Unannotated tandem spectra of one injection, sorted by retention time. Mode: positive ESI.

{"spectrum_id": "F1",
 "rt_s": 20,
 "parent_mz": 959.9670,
 "peaks": [[959.9752, 100], [957.9872, 50], [922.0242, 58], [890.0142, 12], [825.9531, 12], [785.8265, 10], [754.6349, 10], [683.6409, 12], [677.9823, 25], [670.8504, 13], [590.9924, 14], [381.0720, 14], [371.1282, 10], [355.9887, 10], [350.6940, 13], [238.0904, 16], [134.0649, 13], [133.0560, 10]]}

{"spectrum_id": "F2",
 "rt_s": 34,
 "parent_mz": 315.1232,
 "peaks": [[313.2133, 5], [299.8814, 7], [299.2569, 14], [260.0700, 13], [254.9180, 7], [248.9535, 11], [226.9583, 8], [216.9713, 9], [205.0764, 7], [191.0555, 7], [190.9594, 6], [172.0584, 7], [150.0616, 53], [149.0601, 100], [122.1096, 8], [121.0168, 9], [105.0341, 10], [84.0795, 11]]}

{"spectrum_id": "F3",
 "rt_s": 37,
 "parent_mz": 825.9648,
 "peaks": [[825.9659, 100], [760.1052, 6], [695.0574, 5], [694.9467, 7], [693.9490, 16], [681.5854, 9], [581.9227, 10], [577.9773, 6], [572.7614, 5], [560.8087, 9], [540.0036, 5], [519.6651, 6], [470.9095, 6], [469.9067, 7], [323.2678, 5], [261.8593, 7], [201.1270, 5], [158.9853, 6]]}

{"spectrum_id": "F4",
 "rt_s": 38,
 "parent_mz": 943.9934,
 "peaks": [[943.9865, 100], [877.0207, 8], [871.6038, 8], [844.6924, 8], [837.3171, 7], [833.8682, 8], [832.7759, 9], [830.1118, 9], [828.7460, 7], [739.1305, 12], [738.5997, 6], [670.6744, 8], [659.7954, 9], [617.7075, 9], [587.6013, 7], [538.3994, 14], [473.7741, 9], [365.0532, 7]]}

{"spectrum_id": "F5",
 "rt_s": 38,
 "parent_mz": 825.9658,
 "peaks": [[825.9653, 100], [823.0240, 13], [796.8952, 10], [721.9254, 7], [693.9404, 8], [638.3007, 10], [613.9020, 6], [581.9260, 28], [561.9516, 9], [469.9224, 8], [467.9207, 7], [442.0040, 9], [277.9592, 9], [263.9044, 13], [254.9331, 6], [248.9270, 7], [185.9489, 6], [167.0355, 9]]}

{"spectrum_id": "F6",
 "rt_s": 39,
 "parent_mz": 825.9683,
 "peaks": [[825.9639, 100], [822.0084, 8], [739.5778, 8], [693.9435, 8], [678.5782, 7], [676.9709, 5], [581.9501, 5], [503.9483, 5], [482.8308, 6], [347.1488, 6], [337.8900, 5], [337.1017, 7], [291.0524, 6], [289.0730, 5], [265.8983, 6], [233.9798, 8], [210.0738, 5], [149.9442, 6]]}

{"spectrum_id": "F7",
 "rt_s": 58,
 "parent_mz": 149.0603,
 "peaks": [[149.0580, 100], [145.0050, 9], [143.9807, 16], [122.0187, 6], [118.0030, 14], [105.0292, 5], [99.0066, 11], [84.9602, 8], [84.9445, 10]]}

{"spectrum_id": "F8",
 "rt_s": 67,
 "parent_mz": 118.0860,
 "peaks": [[113.0486, 93], [87.0042, 100]]}

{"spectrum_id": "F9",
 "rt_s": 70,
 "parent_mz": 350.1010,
 "peaks": [[350.1032, 32], [348.1377, 9], [348.0982, 10], [302.0067, 8], [230.0447, 11], [222.0622, 10], [221.0585, 100], [221.0223, 6], [219.0508, 6], [199.9757, 7], [188.0412, 6], [169.0485, 8], [168.0307, 7], [162.0836, 6], [126.0099, 8], [120.0331, 15], [119.0389, 11], [118.0300, 22]]}

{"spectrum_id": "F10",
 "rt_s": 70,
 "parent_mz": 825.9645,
 "peaks": [[825.9673, 100], [822.0043, 33], [750.5255, 14], [697.8406, 14], [695.9468, 13], [679.7206, 12], [644.2464, 12], [583.9218, 12], [551.9628, 16], [502.3853, 12], [448.4414, 14], [401.9960, 13], [361.0992, 11], [320.9625, 14], [247.9322, 19], [243.8937, 15], [199.9176, 12], [115.0493, 12]]}

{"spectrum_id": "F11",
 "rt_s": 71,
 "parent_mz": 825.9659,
 "peaks": [[825.9590, 100], [728.6029, 6], [706.1107, 9], [615.4057, 7], [581.9249, 13], [564.9324, 6], [509.9632, 6], [451.9167, 9], [447.0616, 6], [402.0079, 8], [393.1020, 7], [337.8905, 10], [268.8784, 7], [259.9536, 7], [245.9272, 6], [238.9536, 6], [213.0680, 6], [183.9572, 9]]}

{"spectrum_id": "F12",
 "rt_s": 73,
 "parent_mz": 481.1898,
 "peaks": [[481.1910, 100], [479.1327, 4], [443.2484, 3], [433.8568, 5], [430.8441, 4], [390.8344, 3], [354.9408, 3], [353.0114, 4], [323.1183, 3], [305.0912, 5], [253.1147, 4], [252.0739, 3], [247.0641, 4], [244.0175, 4], [220.9975, 3], [157.0858, 8], [148.0527, 4], [121.0708, 6]]}

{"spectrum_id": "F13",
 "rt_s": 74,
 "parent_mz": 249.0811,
 "peaks": [[249.0816, 100], [237.0749, 9], [234.0678, 8], [230.9832, 11], [226.9497, 10], [221.0558, 7], [209.0720, 7], [207.0493, 12], [191.0531, 11], [185.9256, 7], [173.0492, 8], [171.0336, 6], [169.0369, 11], [159.0530, 13], [149.0079, 12], [114.9947, 13], [114.0423, 16], [97.0339, 8]]}

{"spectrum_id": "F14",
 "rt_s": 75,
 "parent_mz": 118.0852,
 "peaks": [[118.0855, 100], [117.9541, 5]]}

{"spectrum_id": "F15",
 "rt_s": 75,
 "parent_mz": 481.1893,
 "peaks": [[481.1877, 100], [478.6720, 7], [478.0033, 9], [476.5140, 7], [453.9768, 7], [435.0106, 8], [431.0610, 6], [429.3372, 8], [319.1332, 9], [317.1201, 7], [291.0081, 7], [272.9926, 7], [249.0772, 8], [239.0247, 7], [231.1005, 11], [211.0567, 7], [210.9772, 8], [159.1154, 10]]}

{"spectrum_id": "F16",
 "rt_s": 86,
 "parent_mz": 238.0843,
 "peaks": [[238.0853, 100], [231.9924, 8], [231.9172, 9], [226.9026, 7], [223.1055, 10], [209.0593, 18], [202.9213, 7], [175.0966, 12], [172.9858, 5], [155.9779, 5], [149.0606, 6], [134.9061, 11], [129.0064, 11], [128.0074, 13], [126.0120, 26], [123.1163, 6], [111.0575, 7], [98.9728, 11]]}

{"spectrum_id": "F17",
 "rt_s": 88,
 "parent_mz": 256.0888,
 "peaks": [[256.0873, 100], [247.0870, 3], [239.1414, 2], [223.0842, 8], [205.0749, 3], [205.0556, 3], [200.0374, 3], [185.0666, 2], [184.0664, 21], [175.0191, 3], [169.0207, 4], [147.0340, 3], [146.0646, 4], [144.0467, 3], [133.0472, 3], [129.0234, 3], [127.0383, 3], [108.0454, 2]]}

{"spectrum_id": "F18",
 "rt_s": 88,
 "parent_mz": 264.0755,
 "peaks": [[264.0770, 19], [249.0373, 11], [242.0695, 16], [222.0561, 23], [221.0473, 100], [214.9320, 12], [204.0517, 13], [203.0394, 16], [199.9575, 11], [192.0487, 13], [173.1139, 15], [168.0016, 12], [145.0481, 25], [127.0339, 16], [113.1361, 11], [97.0281, 24], [85.0264, 25], [81.0328, 15]]}

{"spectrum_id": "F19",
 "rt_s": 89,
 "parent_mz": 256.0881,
 "peaks": [[256.0883, 100], [231.9367, 4], [223.0897, 4], [193.0701, 7], [189.0112, 4], [185.0682, 4], [184.0669, 17], [183.0173, 4], [179.1445, 6], [179.0637, 5], [175.1282, 5], [175.0598, 6], [169.0133, 9], [163.0703, 4], [158.9243, 3], [135.0818, 3], [121.0514, 4], [85.0254, 3]]}

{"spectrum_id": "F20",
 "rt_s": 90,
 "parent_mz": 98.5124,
 "peaks": [[96.0094, 99], [87.0043, 100], [78.0022, 10]]}

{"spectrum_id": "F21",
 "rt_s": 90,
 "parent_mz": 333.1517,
 "peaks": [[333.1509, 100], [317.1376, 2], [315.1226, 2], [313.0274, 1], [299.9289, 1], [264.8745, 1], [221.0075, 1], [206.0968, 2], [194.9997, 2], [183.1960, 1], [171.0938, 2], [151.0694, 2], [150.0596, 2], [149.0602, 31], [129.1193, 2], [105.0349, 2], [101.0126, 2], [89.0583, 2]]}

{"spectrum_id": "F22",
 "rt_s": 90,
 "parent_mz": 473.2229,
 "peaks": [[432.1617, 7], [334.0840, 7], [325.1141, 32], [311.0677, 7], [263.9665, 6], [256.0823, 7], [250.0182, 6], [221.0474, 6], [203.0558, 10], [191.0342, 6], [180.0979, 17], [163.0559, 16], [163.0422, 14], [150.1182, 14], [149.1189, 100], [147.0484, 13], [146.0523, 8], [145.0474, 40]]}

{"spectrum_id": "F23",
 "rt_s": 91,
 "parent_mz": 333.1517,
 "peaks": [[333.1508, 77], [331.2251, 10], [317.2559, 6], [317.1076, 5], [313.1634, 7], [297.0595, 5], [279.1004, 6], [264.9502, 5], [258.9785, 5], [241.9602, 4], [233.0210, 7], [216.9163, 5], [193.9976, 7], [150.0620, 31], [149.0598, 100], [147.0490, 5], [105.0328, 5], [98.9787, 6]]}

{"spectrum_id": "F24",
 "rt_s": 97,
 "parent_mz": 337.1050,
 "peaks": [[337.1047, 100], [335.0901, 4], [333.1001, 3], [331.0523, 3], [320.9711, 4], [285.0665, 4], [277.2049, 3], [269.0789, 3], [215.0149, 4], [214.9817, 4], [213.9827, 3], [174.0569, 4], [164.0397, 3], [163.1476, 3], [163.0431, 3], [145.0502, 3], [105.0357, 3], [97.0282, 4]]}

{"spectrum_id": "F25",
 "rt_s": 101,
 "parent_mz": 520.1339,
 "peaks": [[520.1349, 23], [356.1017, 6], [355.1011, 36], [331.0984, 6], [215.0297, 10], [194.0521, 7], [193.0490, 100], [178.0283, 4]]}

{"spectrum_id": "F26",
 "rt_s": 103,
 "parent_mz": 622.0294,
 "peaks": [[622.0299, 100], [578.6132, 3], [558.0073, 4], [540.9797, 3], [540.0042, 13], [525.2444, 3], [477.9820, 5], [458.1042, 2], [393.9693, 5], [371.0997, 3], [331.9500, 4], [311.9431, 2], [289.9478, 3], [285.9519, 3], [247.9328, 3], [193.0940, 2], [179.0676, 3], [125.9907, 3]]}

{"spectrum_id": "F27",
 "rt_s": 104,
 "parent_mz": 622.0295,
 "peaks": [[622.0292, 100], [586.8127, 3], [558.0068, 6], [540.0054, 10], [481.9376, 3], [477.9885, 7], [455.9862, 6], [415.9729, 5], [413.9668, 4], [349.9627, 3], [331.9641, 3], [291.9394, 3], [290.9291, 6], [245.9361, 4], [243.9435, 4], [185.9512, 3], [127.9896, 4], [125.9900, 3]]}

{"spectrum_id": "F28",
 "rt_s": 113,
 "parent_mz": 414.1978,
 "peaks": [[414.1952, 27], [391.1290, 5], [372.9927, 5], [365.0416, 6], [305.0234, 6], [231.0500, 12], [221.0730, 5], [215.0259, 6], [201.1603, 6], [192.0689, 5], [170.0046, 5], [150.1159, 6], [149.1164, 100], [145.0472, 9], [131.1046, 10], [127.0373, 18], [110.8734, 5], [85.0262, 6]]}

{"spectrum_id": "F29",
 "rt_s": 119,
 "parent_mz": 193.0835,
 "peaks": [[193.0816, 100], [182.9588, 8], [174.0261, 17], [171.0121, 7], [167.9621, 11], [152.9537, 8], [151.9874, 16], [149.9376, 11], [135.0338, 8], [134.9982, 11], [86.0949, 9], [79.0563, 10]]}

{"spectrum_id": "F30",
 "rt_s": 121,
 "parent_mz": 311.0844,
 "peaks": [[309.0807, 5], [305.0399, 6], [300.0754, 7], [292.0840, 4], [291.0531, 9], [289.0692, 6], [288.0672, 36], [285.0216, 4], [279.0629, 5], [273.0331, 6], [231.0324, 4], [219.0192, 7], [201.0070, 4], [194.0480, 5], [193.0492, 100], [158.9992, 4], [149.0590, 4], [98.9742, 4]]}

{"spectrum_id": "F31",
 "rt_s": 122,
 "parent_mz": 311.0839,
 "peaks": [[291.0360, 13], [289.0750, 11], [288.0665, 33], [285.0708, 6], [270.0581, 7], [257.0521, 9], [237.0329, 7], [237.0029, 8], [219.0143, 8], [203.0176, 12], [193.0475, 100], [185.0355, 7], [182.0496, 7], [162.0248, 7], [161.1337, 6], [158.9972, 15], [151.0768, 6], [141.0192, 7]]}

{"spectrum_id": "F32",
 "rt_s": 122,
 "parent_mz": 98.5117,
 "peaks": [[96.0094, 93], [95.0334, 18], [87.0032, 100]]}

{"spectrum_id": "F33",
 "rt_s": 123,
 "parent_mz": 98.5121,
 "peaks": [[96.0344, 16], [96.0082, 100], [95.0178, 14], [90.9469, 11], [88.0060, 15], [87.0039, 39]]}

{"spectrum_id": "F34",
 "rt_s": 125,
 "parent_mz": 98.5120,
 "peaks": [[96.0097, 100], [88.0220, 14], [87.0071, 43], [79.0188, 20]]}

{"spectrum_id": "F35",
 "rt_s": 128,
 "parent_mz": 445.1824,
 "peaks": [[428.1513, 17], [254.0682, 4], [237.0273, 3], [181.1060, 13], [180.1016, 100], [159.0270, 5], [152.0695, 20], [147.0657, 5], [134.0593, 8], [122.0960, 7], [85.0287, 5]]}

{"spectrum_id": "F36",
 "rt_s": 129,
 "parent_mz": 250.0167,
 "peaks": [[250.0200, 63], [239.0784, 15], [225.9432, 14], [221.2202, 12], [215.1327, 13], [215.0270, 12], [212.9456, 12], [208.1022, 18], [208.0146, 10], [174.9762, 13], [169.0532, 100], [150.9941, 12], [146.9751, 30], [131.9662, 62], [131.0832, 10], [129.9933, 10], [113.0175, 27], [98.9806, 14]]}

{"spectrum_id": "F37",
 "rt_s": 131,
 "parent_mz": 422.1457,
 "peaks": [[402.1108, 12], [374.8092, 6], [310.0642, 6], [294.1532, 6], [285.9771, 7], [261.1368, 13], [261.0963, 16], [260.1265, 23], [260.0915, 90], [243.1201, 11], [242.1179, 28], [210.0872, 8], [188.0718, 16], [176.0768, 9], [145.0517, 9], [135.0620, 13], [134.0593, 100], [85.0260, 7]]}

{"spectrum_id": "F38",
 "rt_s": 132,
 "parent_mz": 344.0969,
 "peaks": [[344.0992, 16], [342.2450, 5], [333.7758, 6], [323.0760, 7], [303.0692, 8], [288.9874, 13], [266.0786, 5], [215.0044, 7], [194.9421, 7], [183.1368, 6], [180.9749, 5], [164.9858, 5], [164.0770, 9], [163.0762, 31], [147.0431, 8], [135.0588, 10], [134.0602, 100], [134.0217, 14]]}

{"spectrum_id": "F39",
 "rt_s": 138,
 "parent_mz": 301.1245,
 "peaks": [[301.1244, 100], [295.0524, 2], [276.0306, 2], [256.0535, 5], [255.9123, 3], [230.1115, 3], [229.1093, 18], [229.0763, 2], [226.7419, 2], [219.1015, 2], [176.0345, 3], [175.0969, 3], [169.1036, 2], [162.0344, 3], [153.1270, 2], [143.9786, 3], [140.9831, 2], [109.0638, 2]]}

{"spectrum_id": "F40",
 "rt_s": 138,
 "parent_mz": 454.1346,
 "peaks": [[454.1376, 4], [450.7714, 4], [445.1243, 4], [435.3374, 5], [430.0630, 4], [413.1335, 3], [350.8057, 3], [311.9187, 3], [274.9738, 4], [245.0777, 3], [226.1913, 4], [207.0837, 11], [206.0802, 100], [200.0658, 3], [191.0576, 21], [163.0502, 3]]}

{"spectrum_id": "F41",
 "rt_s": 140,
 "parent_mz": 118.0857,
 "peaks": [[118.0856, 100], [103.0196, 8]]}

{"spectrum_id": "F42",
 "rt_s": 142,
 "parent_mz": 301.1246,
 "peaks": [[301.1255, 100], [289.1058, 4], [289.0586, 5], [279.9651, 5], [277.0806, 4], [275.0376, 4], [275.0090, 4], [261.0602, 5], [260.0821, 5], [248.9352, 4], [237.0197, 3], [231.0526, 5], [230.1017, 4], [229.1061, 37], [202.9758, 4], [119.0848, 3], [86.0922, 4], [75.9718, 5]]}

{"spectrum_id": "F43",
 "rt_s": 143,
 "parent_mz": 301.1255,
 "peaks": [[301.1230, 100], [277.9510, 5], [263.9116, 9], [254.9380, 10], [229.0975, 10], [219.9949, 8], [195.0559, 20], [183.0465, 16], [149.0735, 11], [110.0865, 15], [96.0887, 9]]}

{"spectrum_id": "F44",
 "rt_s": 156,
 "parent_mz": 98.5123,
 "peaks": [[96.0087, 72], [95.0083, 20], [87.0065, 100], [77.9981, 20]]}

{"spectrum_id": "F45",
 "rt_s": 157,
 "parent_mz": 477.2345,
 "peaks": [[459.0053, 9], [441.2034, 13], [439.1888, 9], [378.1429, 9], [331.2159, 9], [284.1285, 9], [283.1912, 12], [233.0840, 11], [231.1061, 9], [229.1774, 17], [229.1437, 13], [213.0377, 9], [211.1680, 100], [193.1506, 9], [149.1348, 17], [149.0987, 9], [123.1157, 13], [85.0645, 22]]}

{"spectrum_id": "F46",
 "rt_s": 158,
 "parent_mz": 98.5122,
 "peaks": [[98.5120, 100], [96.0113, 20], [87.0055, 22]]}

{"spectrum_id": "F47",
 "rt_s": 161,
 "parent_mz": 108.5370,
 "peaks": [[99.9476, 33], [99.0142, 48], [96.0071, 84], [95.0294, 52], [87.0038, 100]]}

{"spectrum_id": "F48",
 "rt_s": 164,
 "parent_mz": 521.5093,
 "peaks": [[510.0064, 14], [507.5060, 43], [505.0977, 16], [499.1480, 15], [485.2451, 16], [481.2457, 42], [289.0507, 79], [268.0308, 17], [249.0588, 48], [245.0653, 16], [220.1783, 15], [219.1734, 100], [201.1614, 20], [179.1446, 15], [159.0001, 15], [145.1039, 16], [145.0498, 30], [105.0188, 44]]}

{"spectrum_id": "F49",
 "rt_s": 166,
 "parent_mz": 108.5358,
 "peaks": [[105.5367, 5], [100.3252, 4], [98.5113, 100], [97.5167, 14], [96.5162, 7], [96.0107, 6], [94.7284, 8], [89.5081, 13]]}

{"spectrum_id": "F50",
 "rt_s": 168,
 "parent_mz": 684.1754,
 "peaks": [[684.1738, 11], [643.2295, 10], [533.9868, 10], [523.1295, 9], [522.1216, 37], [427.0825, 11], [367.2092, 10], [351.0952, 15], [328.9855, 11], [325.1066, 8], [300.0540, 11], [287.0304, 13], [277.3156, 11], [275.0573, 14], [274.0710, 100], [274.0373, 8], [173.0778, 9], [106.1054, 10]]}

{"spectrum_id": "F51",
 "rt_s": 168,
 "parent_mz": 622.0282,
 "peaks": [[622.0306, 100], [561.1884, 3], [558.0083, 3], [540.0027, 11], [477.9886, 7], [413.9667, 3], [411.9835, 3], [339.4092, 3], [310.9428, 3], [309.9482, 3], [288.9315, 3], [287.9467, 3], [285.9571, 3], [231.0476, 3], [225.9383, 3], [221.0841, 3], [217.9863, 3], [175.0350, 4]]}

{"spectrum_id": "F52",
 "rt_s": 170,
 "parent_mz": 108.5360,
 "peaks": [[98.0113, 32], [95.0089, 35], [87.0039, 60], [86.0073, 100]]}

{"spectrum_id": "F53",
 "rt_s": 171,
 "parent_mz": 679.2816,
 "peaks": [[671.6949, 4], [531.1600, 4], [524.3420, 5], [522.1291, 7], [453.1713, 6], [370.1267, 7], [369.1213, 18], [351.0812, 6], [337.1100, 5], [303.0367, 5], [251.1216, 4], [208.0737, 5], [207.0659, 100], [175.0389, 20], [147.0445, 4], [135.1200, 4], [119.0479, 5], [99.0447, 5]]}

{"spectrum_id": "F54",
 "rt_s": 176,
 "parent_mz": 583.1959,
 "peaks": [[581.2229, 3], [506.2320, 3], [490.7741, 3], [458.0847, 4], [396.7652, 4], [388.9773, 3], [338.1076, 17], [337.1041, 100], [308.1122, 3], [273.0295, 3], [269.0821, 16], [229.0869, 4]]}

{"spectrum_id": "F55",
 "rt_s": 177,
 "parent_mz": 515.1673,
 "peaks": [[513.1548, 9], [512.1547, 31], [469.1656, 6], [468.1642, 9], [466.1333, 3], [426.1471, 4], [271.0768, 4], [270.0814, 15], [269.0780, 100], [230.0940, 5], [187.0437, 3]]}

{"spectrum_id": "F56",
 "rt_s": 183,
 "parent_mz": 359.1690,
 "peaks": [[359.1700, 100], [353.0757, 6], [349.2110, 6], [313.0991, 7], [309.0349, 9], [287.1426, 37], [277.9731, 6], [265.0125, 7], [263.0934, 9], [229.0900, 7], [215.1241, 7], [203.0564, 7], [180.1023, 7], [177.0471, 6], [165.1606, 6], [163.0744, 30], [145.0605, 5], [105.0352, 7]]}

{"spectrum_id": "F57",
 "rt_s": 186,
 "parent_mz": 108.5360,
 "peaks": [[105.2412, 3], [98.5131, 100], [98.4733, 8], [97.5132, 31], [96.0087, 18], [89.5078, 10], [87.0043, 23], [86.5046, 12]]}

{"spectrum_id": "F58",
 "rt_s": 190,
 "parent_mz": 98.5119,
 "peaks": [[98.5118, 100], [96.0093, 18], [95.5327, 8], [87.0030, 37]]}

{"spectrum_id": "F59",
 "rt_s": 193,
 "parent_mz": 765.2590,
 "peaks": [[724.2284, 6], [719.2378, 15], [702.2258, 26], [701.2177, 100], [581.1684, 7], [519.1803, 10], [501.2166, 6], [493.1451, 6], [483.1959, 9], [467.1909, 5], [465.2072, 6], [457.2232, 12], [440.2210, 8], [439.2185, 15], [421.2346, 5], [413.2018, 9], [349.1480, 5], [207.0680, 8]]}

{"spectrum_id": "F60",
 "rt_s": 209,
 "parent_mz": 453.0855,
 "peaks": [[436.6880, 4], [406.9851, 4], [372.1778, 5], [300.0991, 6], [271.1797, 4], [245.0814, 63], [244.7213, 4], [239.9878, 6], [215.0724, 5], [205.0445, 5], [204.0745, 26], [203.0707, 100], [201.0619, 4], [199.0744, 4], [187.0384, 17], [175.0385, 22], [167.0981, 6], [155.0834, 4]]}

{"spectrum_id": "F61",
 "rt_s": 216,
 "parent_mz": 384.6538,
 "peaks": [[384.6532, 100], [383.1400, 7], [374.1127, 7], [372.1392, 6], [363.1115, 8], [363.0753, 6], [362.1423, 7], [353.1400, 6], [349.1501, 6], [328.1280, 8], [320.1021, 7], [317.1271, 6], [312.0752, 8], [305.9568, 9], [234.8517, 9], [206.0165, 6], [179.1166, 8], [132.0583, 6]]}

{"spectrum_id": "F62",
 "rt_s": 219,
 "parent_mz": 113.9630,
 "peaks": [[113.9638, 100], [108.9611, 19], [100.9429, 23], [90.9465, 30], [83.0580, 19], [81.9487, 19]]}

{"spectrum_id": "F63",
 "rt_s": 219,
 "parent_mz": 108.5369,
 "peaks": [[96.0081, 100], [87.0039, 85], [81.0699, 17]]}

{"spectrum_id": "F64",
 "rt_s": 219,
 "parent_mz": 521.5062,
 "peaks": [[507.9956, 29], [507.5034, 46], [498.4920, 10], [453.9956, 9], [451.4841, 10], [417.9523, 9], [404.9916, 10], [302.1155, 11], [274.1434, 40], [257.1377, 26], [256.1354, 100], [248.1276, 10], [226.0835, 11], [224.1102, 15], [207.0692, 14], [202.0797, 10], [185.0514, 11], [120.9902, 13]]}

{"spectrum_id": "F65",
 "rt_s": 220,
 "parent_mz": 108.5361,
 "peaks": [[96.0075, 85], [90.9798, 24], [87.0053, 100], [86.0085, 47]]}

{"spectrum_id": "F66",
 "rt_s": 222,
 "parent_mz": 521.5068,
 "peaks": [[507.4902, 3], [275.0746, 22], [274.0708, 100], [256.1293, 7], [231.0518, 12]]}

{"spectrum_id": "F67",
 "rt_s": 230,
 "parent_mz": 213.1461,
 "peaks": [[213.1498, 100], [208.9912, 12], [195.1227, 12], [190.0764, 23], [184.0510, 11], [172.0963, 11], [171.9213, 13], [170.1879, 16], [162.0034, 15], [160.1127, 12], [159.1892, 14], [157.0594, 7], [151.0148, 10], [125.9856, 20], [89.0588, 13]]}

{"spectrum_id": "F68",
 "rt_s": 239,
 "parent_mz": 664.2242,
 "peaks": [[664.2235, 95], [661.2033, 12], [646.1956, 6], [523.9064, 6], [503.1588, 10], [502.1750, 29], [502.1335, 8], [493.7226, 6], [483.0880, 8], [341.1227, 21], [340.1224, 100], [327.0933, 6], [311.0566, 8], [310.0726, 10], [261.1146, 6], [242.1243, 6], [227.0344, 9], [137.0621, 8]]}

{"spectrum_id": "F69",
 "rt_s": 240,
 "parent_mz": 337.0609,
 "peaks": [[337.0618, 100], [333.0261, 1], [331.2075, 1], [301.0883, 2], [253.0635, 1], [226.0522, 2], [224.0598, 2], [210.0446, 5], [191.1672, 1], [144.0186, 2], [142.0105, 1], [130.0223, 8], [129.0121, 1], [128.0260, 24], [127.0167, 2], [126.0107, 19], [125.9875, 1], [123.1130, 1]]}

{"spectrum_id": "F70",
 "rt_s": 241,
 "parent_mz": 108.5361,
 "peaks": [[96.0089, 48], [95.0097, 16], [94.0031, 13], [87.0048, 100]]}

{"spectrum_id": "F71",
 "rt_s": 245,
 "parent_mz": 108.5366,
 "peaks": [[105.0138, 44], [99.0121, 36], [98.9032, 14], [97.9076, 23], [96.0108, 73], [95.0091, 29], [87.0031, 74], [86.0056, 100], [82.9971, 39]]}

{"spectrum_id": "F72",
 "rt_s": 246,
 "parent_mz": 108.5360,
 "peaks": [[104.0346, 18], [98.0120, 54], [96.0094, 100], [87.0054, 80]]}

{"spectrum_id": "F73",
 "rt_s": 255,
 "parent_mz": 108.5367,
 "peaks": [[96.0089, 58], [87.0041, 100], [80.0508, 18], [77.9967, 27]]}

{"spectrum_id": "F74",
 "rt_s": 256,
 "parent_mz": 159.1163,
 "peaks": [[159.1178, 100], [156.0318, 10], [153.0679, 10], [146.9629, 11], [144.9931, 11], [144.0615, 8], [141.9538, 8], [135.0570, 12], [135.0294, 22], [130.0736, 15], [126.0549, 13], [125.0066, 20], [117.0722, 27], [114.9722, 32], [113.9633, 10], [106.9939, 6], [91.0532, 8], [84.1043, 13]]}

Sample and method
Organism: Citrus sinensis
Acquired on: maXis 4G
Preparation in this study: Plant tissue extracted with ethanol; LC-MS on a Bruker maXis 4G QTOF, samples run in plates.
Genotype: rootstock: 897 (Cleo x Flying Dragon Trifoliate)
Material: Roots
Health: Non-Survivor
Strain: Ruby Red
Hlb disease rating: 1
Dataset: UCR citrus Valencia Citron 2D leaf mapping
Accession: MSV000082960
